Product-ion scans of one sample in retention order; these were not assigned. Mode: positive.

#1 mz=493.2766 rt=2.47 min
strong (>30%): 169.1377 253.0904 378.2022 466.2736 478.2723 493.2811
medium (5-30%): 136.1272 147.0447 210.9014 214.1609 217.0747 223.9510 257.1015 258.0959 259.0506 265.0888 282.9321 318.9608 336.9701 354.1141 368.0731 387.0349 394.8109 413.9807 447.8838 452.2685 452.9956 471.2000

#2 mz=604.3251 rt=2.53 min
strong (>30%): 604.3245
medium (5-30%): 206.1179 235.1385 275.1685 337.2019 372.2260 384.2217 393.9906 419.8915 436.2273 442.2940 505.3541 520.2795 522.2831 550.2830 569.3054 586.2907 602.3049
weak (<5%): 150.0909 198.1142 214.0896 216.1131 337.1198 364.9842 385.1987 412.3875 518.9189 546.7878

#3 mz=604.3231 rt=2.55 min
strong (>30%): 604.3272
medium (5-30%): 180.1009 198.1142 206.1147 207.1197 216.1301 218.0468 219.1494 235.9105 275.1820 314.9798 384.2365 385.9690 398.4571 402.2407 405.4915 413.2903 425.2391 437.0462 465.0970 520.2018 520.2872 532.2068 532.2754 550.2305 550.2907 586.3074 587.3061

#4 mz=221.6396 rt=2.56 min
strong (>30%): 107.0494 206.1167
medium (5-30%): 108.0522 119.0491 121.0644
weak (<5%): 122.0690 130.1418 149.0591 176.0765 181.0942 207.1177

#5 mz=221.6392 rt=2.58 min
strong (>30%): 107.0490 206.1176
medium (5-30%): 108.0524 207.1202
weak (<5%): 107.0237 121.0652 149.0610

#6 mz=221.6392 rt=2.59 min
strong (>30%): 107.0487 206.1194
medium (5-30%): 108.0535 121.0640 149.0580 207.1218
weak (<5%): 93.0763 112.1128 121.0417 135.0433 139.0846 139.0992 146.1687

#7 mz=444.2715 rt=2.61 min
strong (>30%): 206.1178 442.2708
medium (5-30%): 205.1323 207.1221 276.2083 277.1908 294.2172 444.2766
weak (<5%): 220.1336 278.1989 425.2453

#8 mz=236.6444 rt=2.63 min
strong (>30%): 107.0481 137.0608
medium (5-30%): 104.0566 108.0545 113.0367 122.0330 130.1207 137.0341 138.0619 141.9908 147.0349 154.1017 163.1193 166.0886 167.9929 171.9733 175.1004 176.9857 179.0724 189.0473 206.1220 212.9162 214.0472 214.0857 214.9995 224.1496
weak (<5%): 117.0312

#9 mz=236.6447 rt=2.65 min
strong (>30%): 107.0498 137.0583 206.1192
medium (5-30%): 81.0685 84.0785 114.0884 122.0374 131.0866 138.0621 147.1684 154.1008 179.0683 188.1741 197.9697 203.9412 206.0766 212.9328 223.1437 228.9630 234.9426
weak (<5%): 100.0746 155.9735 202.9583 207.1180 234.0647

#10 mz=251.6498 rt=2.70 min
strong (>30%): 137.0588
medium (5-30%): 117.0889 119.0190 121.1009 138.0639 149.0105 154.0450 159.0587 159.9899 179.0880 189.0887 191.0699 199.0868 203.9150 205.1139 206.0840 207.0965 209.9969 228.8922 236.1190 236.1474
weak (<5%): 248.9972

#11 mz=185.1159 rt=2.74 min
strong (>30%): 185.1158
medium (5-30%): 119.0624 120.9819 123.0105 126.1240 132.9710 143.9679 161.9413 181.9536

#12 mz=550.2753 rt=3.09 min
strong (>30%): 532.2728 550.2795
medium (5-30%): 99.9855 148.1063 179.0330 209.0828 213.1371 221.1017 257.0788 286.0162 337.1874 358.0406 366.6823 375.1574 394.3085 403.2610 419.1530 437.9618 440.1258 472.2524 489.0992 502.1644 511.9736 518.2859 520.2473 533.2715 534.2622 536.3198

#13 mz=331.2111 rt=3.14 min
strong (>30%): 331.2067
medium (5-30%): 124.9929 146.0447 149.0598 196.8953 201.1292 227.0258 246.0340 283.0838 285.0078 290.1249 306.1346 311.0404 321.1952 329.1920
weak (<5%): 100.0758 185.0762 186.1404 193.0339 203.0143 213.9695 219.1113 276.0791 281.0622 289.1424 299.9928 309.2688 323.1744

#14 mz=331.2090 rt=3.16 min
strong (>30%): 331.2115
medium (5-30%): 105.0694 147.0936 149.0609 152.0799 180.0646 191.1071 205.0617 207.0843 212.0851 214.9300 221.0832 253.1470 254.0810 269.0893 293.0577 295.1296 295.6775 307.9801 328.0660 329.1686 329.1971
weak (<5%): 263.0646

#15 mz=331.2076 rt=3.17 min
strong (>30%): 331.2096
medium (5-30%): 121.0680 149.0661 162.0586 163.0492 195.0704 200.0383 219.0201 219.8748 239.9398 250.9809 256.9822 262.9911 263.0812 266.0385 269.0710 276.2347 288.9518 289.0783 289.1539 290.8848 291.9046 303.1517 308.0443 317.1817 319.0152 329.1559 329.1919

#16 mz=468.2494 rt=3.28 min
strong (>30%): 344.1745 468.2484
medium (5-30%): 95.0825 180.0706 180.1040 196.0309 208.0050 210.1208 211.1288 219.0262 225.1314 229.0239 233.0653 271.1473 284.9489 300.1063 325.1201 343.1636 345.1747 355.0369 366.0182 368.8581 371.9349 372.0593 383.9666 443.0711 448.4696 465.2547

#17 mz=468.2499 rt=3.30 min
strong (>30%): 344.1736 468.2469
medium (5-30%): 156.9848 166.0893 188.9585 194.0530 201.9663 207.0531 226.1474 248.9269 272.0996 285.1612 286.1617 316.3247 319.2000 329.1287 332.9359 343.1585 345.1173 345.1691 378.0777 379.6651 394.1057 433.0458 465.1515 465.2001 466.1952 466.2279

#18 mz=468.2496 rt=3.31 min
strong (>30%): 285.1657 343.1644 344.1725 468.2429
medium (5-30%): 119.0638 209.0945 211.1189 216.9783 218.0532 223.1309 241.0286 270.1318 271.1429 274.0404 283.1542 345.0849 345.1762 360.7715 366.2013 375.1125 380.7592 396.1862 406.0789 424.9673 428.0706 464.0807 466.2296 466.2786

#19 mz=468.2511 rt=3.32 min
strong (>30%): 285.1588 344.1772 468.2538
medium (5-30%): 122.0359 156.0783 195.0905 201.1033 209.1100 211.1221 212.1356 221.1542 223.1565 225.1416 270.1313 271.1393 328.9957 343.1660 345.1771 346.1839 357.9833 394.1703 397.9592 417.0447 419.1088 451.3725 464.0003 466.2074 466.2410

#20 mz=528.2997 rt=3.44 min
strong (>30%): 255.2076 412.3203 528.2933
medium (5-30%): 120.0696 121.0727 128.0656 133.0612 156.0965 161.1315 247.0037 310.9684 312.9738 333.2811 337.2007 353.1888 375.9156 389.1308 394.8760 405.4647 408.9583 413.3250 414.3480 414.7906 463.9129 483.5457 510.2384 510.2960 511.2771

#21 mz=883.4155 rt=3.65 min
strong (>30%): 323.0923 439.1872 883.4172
medium (5-30%): 130.0423 205.0085 257.0580 291.0623 308.0712 315.1395 324.0948 352.1233 378.0939 421.1715 422.1445 423.1620 437.7381 440.1966 455.1005 483.1854 493.2018 589.2401 606.0453 617.2473 617.7323 618.2543 619.2785 751.2981 862.5337

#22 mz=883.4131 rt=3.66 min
strong (>30%): 323.0926 324.0893 617.2449 883.4171
medium (5-30%): 159.1165 201.0576 221.0563 250.1532 255.1147 256.0533 267.1672 291.0692 297.1176 298.1100 315.1389 317.9102 370.2835 395.1193 420.1406 437.1757 438.1768 439.1862 445.1898 589.2606 599.9944 618.2629 832.5012 880.3912

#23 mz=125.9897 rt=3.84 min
strong (>30%): 84.9599 102.9691
medium (5-30%): 97.0270 101.0495 120.9825

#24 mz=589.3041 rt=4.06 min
strong (>30%): 333.1830 343.1645 344.1625 464.2166 465.2246 589.3089
medium (5-30%): 125.8667 164.0728 211.1234 273.1602 303.1659 307.2215 344.1914 346.1924 347.1925 348.1443 348.2045 355.2626 392.1934 411.2204 440.9684 444.4014 457.0939 466.2417 467.2355 484.4646 531.8552 587.2911

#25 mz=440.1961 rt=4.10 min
strong (>30%): 145.0283 177.0547
medium (5-30%): 117.0304 173.1347 178.0585 179.0044 201.0697 252.9850 265.1536 267.0660 307.0995 308.0645 325.0981 326.1110
weak (<5%): 79.0539 82.8964 142.9466 213.0879 213.9019 291.1286 307.1337 308.0943 332.2268 381.2307 402.9846 413.2132 425.3172 436.0792

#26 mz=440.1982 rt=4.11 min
strong (>30%): 177.0543
medium (5-30%): 145.0293 149.0581 178.0599 293.0486 307.0974 308.0970 325.1133 326.1162 351.0847
weak (<5%): 97.0264 99.0365 119.0898 170.9803 200.1655 240.9572 265.0860 266.1627 271.2609 357.0395 374.0332 375.1816 383.2119 387.0184 391.9012 402.9987 413.1278 418.1061

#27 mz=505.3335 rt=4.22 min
strong (>30%): 505.3386
medium (5-30%): 83.0856 160.9941 203.9449 217.1094 243.1027 243.2056 269.2344 273.2242 286.9850 414.8650 444.3138
weak (<5%): 111.0404 115.9612 191.1079 208.0687 215.0048 239.0429 289.1555 419.1549 420.9008 426.3069 445.2886 464.4249 464.9216 475.1369 502.2431 503.1113

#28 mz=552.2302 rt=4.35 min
strong (>30%): 413.2356 529.2105
medium (5-30%): 150.0531 165.0233 175.9003 177.0550 201.1791 233.0854 254.9790 288.0407 300.8465 307.1405 329.2041 356.3939 360.9312 378.0892 395.2274 414.2482 421.0087 422.5182 424.9394 431.2538 464.1369 471.4587 493.1013 530.2116 531.2045 549.3719

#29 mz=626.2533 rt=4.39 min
strong (>30%): 623.0325
medium (5-30%): 147.0429 177.0549 179.0521 245.9413 247.9278 250.9064 310.0948 334.8555 396.9433 411.2094 458.9953 478.9980 481.9016 541.0184 544.3978 622.0338 622.3440 623.4054 624.0347
weak (<5%): 189.1581 229.9527 269.9390 307.1068 318.1178 327.9333 522.3903 606.0733

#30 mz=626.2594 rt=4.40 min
strong (>30%): 623.0326
medium (5-30%): 98.9902 147.0449 177.0510 182.9695 185.9483 221.9366 228.9730 243.0042 245.9402 265.1495 267.9406 322.6585 333.9570 352.9598 358.2937 371.9671 526.1321 536.4764 541.0105 542.0064 558.0450 587.4645 622.0232 622.0592 624.0309 624.3099 624.4550

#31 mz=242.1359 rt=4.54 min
strong (>30%): 224.1237 233.1317 242.1367
medium (5-30%): 81.0677 97.0966 105.0710 107.0869 144.0940 159.1130 161.1314 169.0664 170.0776 173.0729 181.0684 183.0834 185.0959 190.0929 191.0050 193.1031 196.1267 197.1173 203.0646 221.1117 222.7622 223.0851 230.1148 231.1272 233.2006

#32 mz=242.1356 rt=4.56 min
strong (>30%): 224.1280 233.1309 242.1356
medium (5-30%): 80.9493 84.9622 96.9410 97.1009 138.0681 140.0009 143.0633 160.1173 161.1278 162.0676 164.0769 168.0106 173.0854 183.0910 188.0949 195.0358 195.0723 201.1204 201.9391 217.0739 217.9658 218.1897 225.1637 235.0905 240.1395

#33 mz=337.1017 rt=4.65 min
strong (>30%): 180.1065 337.1065
medium (5-30%): 134.1010 170.0108 173.0207 199.0188 201.0134 236.0590 240.0615 256.0546 276.1211 286.1409 297.0698 303.0356 303.1672 303.2660 315.1727 320.1109 324.1259 329.1129 335.2163
weak (<5%): 189.0495 246.8920 277.2190 304.1734 306.1115 311.1002 335.1779

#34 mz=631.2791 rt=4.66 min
strong (>30%): 347.1302 631.2817
medium (5-30%): 222.0433 223.0531 231.1009 240.0528 261.1341 265.0989 278.2618 357.1163 359.1316 365.1439 400.1320 436.7278 482.2586 484.1452 484.9788 487.9997 507.2104 508.2091 524.2028 527.2687 533.7333 539.0227 559.0109 566.7692 573.0024 582.3010

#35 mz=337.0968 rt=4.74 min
strong (>30%): 109.0993 111.1187 126.0680 180.1022 180.9949 181.1096 192.1785 217.1876 221.1499 224.0505 225.1151 237.1452 240.0658 242.3028 267.1539 273.0044 297.0640 302.0628 302.0888 302.9978 303.1720 309.1386 314.8972 316.1501 318.1464 325.1438 326.9166 335.1895

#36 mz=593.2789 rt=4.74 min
strong (>30%): 180.1022 303.1720 343.1659
medium (5-30%): 124.0746 154.9335 181.1061 214.1214 289.1551 291.1989 303.1322 304.1740 344.1721 348.8031 389.0941 465.3129 466.2320 468.2450 469.2486 471.9983 495.7087 531.8857 555.2640 573.2671 591.3312
weak (<5%): 248.2279 293.1214 305.0935 436.0737

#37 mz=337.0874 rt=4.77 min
strong (>30%): 95.0874 113.0340 141.0245 159.0650 175.9870 179.0482 180.0217 180.1064 181.1099 185.9299 191.0668 214.0849 217.0508 222.0464 240.0508 246.0231 268.0739 268.9612 270.9277 277.1718 284.9371 293.9163 294.9552 300.1099 303.0140 313.1287 317.1533 335.1561

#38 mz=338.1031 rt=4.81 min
strong (>30%): 107.0907 109.0246 110.0720 182.0394 182.1035 187.0214 191.0224 193.0769 213.0940 221.0157 227.0542 233.0368 238.1082 248.8162 248.9209 270.9569 278.1789 284.0924 286.9165 296.0124 297.9610 304.0849 307.0166 315.1019 319.1866 323.0038 327.1842

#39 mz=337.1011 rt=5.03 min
strong (>30%): 337.1046
medium (5-30%): 88.0925 107.0846 211.1506 231.1285 310.9528 315.1622 316.1446 320.2491
weak (<5%): 154.9303 162.9191 164.0695 180.9666 216.1045 233.8811 269.0583 311.0113 327.0361 331.0927 331.2065 332.2156

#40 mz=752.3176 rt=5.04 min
strong (>30%): 437.1933 438.1944
medium (5-30%): 83.0219 140.0977 177.0525 205.0714 220.8639 237.0092 264.8566 275.0065 301.1691 318.0619 320.6537 352.8482 439.1942 453.1601 457.3143 481.1863 494.9904 535.2473 595.4983 609.3613 652.0454 656.5685 698.6414 707.0074 709.0919 750.3933

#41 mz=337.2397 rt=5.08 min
strong (>30%): 227.0134 275.1398 337.2350
medium (5-30%): 98.9858 147.0795 192.8499 231.9910 239.0800 251.1724 265.1107 278.1484 287.0499 303.9774 309.0268 309.8669 313.1753 317.2853 318.1562 319.2036 333.9189 335.3062

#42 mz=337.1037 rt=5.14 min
strong (>30%): 81.0305 125.0847 140.0657 154.0540 162.9209 167.1263 180.9971 181.1331 198.9760 204.0618 212.9200 228.9151 241.0175 305.9492 309.9432 320.3986

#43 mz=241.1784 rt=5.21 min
strong (>30%): 241.1754
medium (5-30%): 99.1113 114.9163 143.0116 156.0342 173.9876 176.9642 179.9907 183.0232 188.9974 198.0492 208.0880 214.0133 217.0140 222.1757 223.1749 230.1513
weak (<5%): 215.1402

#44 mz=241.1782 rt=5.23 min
strong (>30%): 241.1778
medium (5-30%): 201.0959 209.1203
weak (<5%): 146.8868 161.0121 193.0526 219.1297 223.1882 234.9959

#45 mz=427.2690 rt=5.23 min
strong (>30%): 285.2419 286.2478 408.2512
medium (5-30%): 176.1355 197.1412 207.1033 214.0589 216.0621 226.0091 230.0649 254.2426 285.1047 285.1424 287.2401 306.1348 309.2424 325.1326 352.1181 355.0726 360.4341 374.0818 376.9312 382.2135 383.4610 389.1032 397.2490 425.1407 427.2657

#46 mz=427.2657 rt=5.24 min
strong (>30%): 285.2453
medium (5-30%): 216.0637 254.2503 278.0712 286.2483 287.2583 334.0765 365.2092 372.2018 405.3217 407.0685 408.2523
weak (<5%): 90.9979 107.0791 143.9488 153.0181 159.0739 198.0456 278.0992 320.0200 321.2619 336.0055 351.1392 351.7921 354.9365 380.7284 392.2035 422.3840

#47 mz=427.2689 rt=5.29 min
strong (>30%): 285.2420
medium (5-30%): 124.0132 246.9912 286.2187 286.2462 291.8833 397.0601 408.2552 409.2517 418.8391
weak (<5%): 137.0032 151.0766 156.0357 192.9020 212.1132 244.9627 271.1944 277.9350 317.0800 323.3024 331.2324 353.0502 357.1349 371.1632 372.2614 383.3271 398.2897 420.0579

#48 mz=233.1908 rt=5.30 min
strong (>30%): 233.1923
medium (5-30%): 132.0783 182.0308 185.9794 189.9183 196.1226 198.9744 206.0754 207.9323 211.1341 217.1556 218.1651 219.9829 228.9630 229.9789
weak (<5%): 207.0157 218.1032

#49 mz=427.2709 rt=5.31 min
strong (>30%): 285.2405
medium (5-30%): 155.0101 165.9133 191.0377 214.0921 216.0615 254.2458 263.9904 266.1689 272.8726 284.0086 286.2392 290.8132 339.2191 343.2177 358.9818 365.1129 365.2123 372.0671 384.7422 387.0030 393.0869 402.1435 408.2529 409.2615 423.1740 425.3361 427.2749

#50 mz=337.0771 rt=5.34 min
strong (>30%): 84.9617 86.0177 149.1338 151.0948 159.0099 179.0195 180.1064 194.8615 210.9702 253.1420 258.1544 259.2302 271.0977 284.3015 290.1475 302.2387 302.6791 303.1718 321.1910 325.0075 327.0800 335.0138 335.2226

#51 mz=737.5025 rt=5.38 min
strong (>30%): 737.5042
medium (5-30%): 118.0026 124.9187 129.0997 140.9807 219.0260 240.9736 274.1340 286.9359 359.9639 364.0854 377.4261 397.0710 412.4408 507.9126 525.0067 538.2841 548.0300 559.0306 559.7877 576.4589 624.1283 627.0049 642.6246 648.2925 656.5334 715.9357 735.9642

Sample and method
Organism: Homo sapiens
Mass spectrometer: impact
Study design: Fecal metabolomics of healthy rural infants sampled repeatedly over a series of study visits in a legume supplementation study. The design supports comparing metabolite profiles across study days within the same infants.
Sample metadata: extract: ethanol-water (9:1); clinical group: healthy; method: C18 reverse phase, ESI positive, Maxis Impact HD; time: day 24; material: feces
Project: Malawi Legume Study
Repository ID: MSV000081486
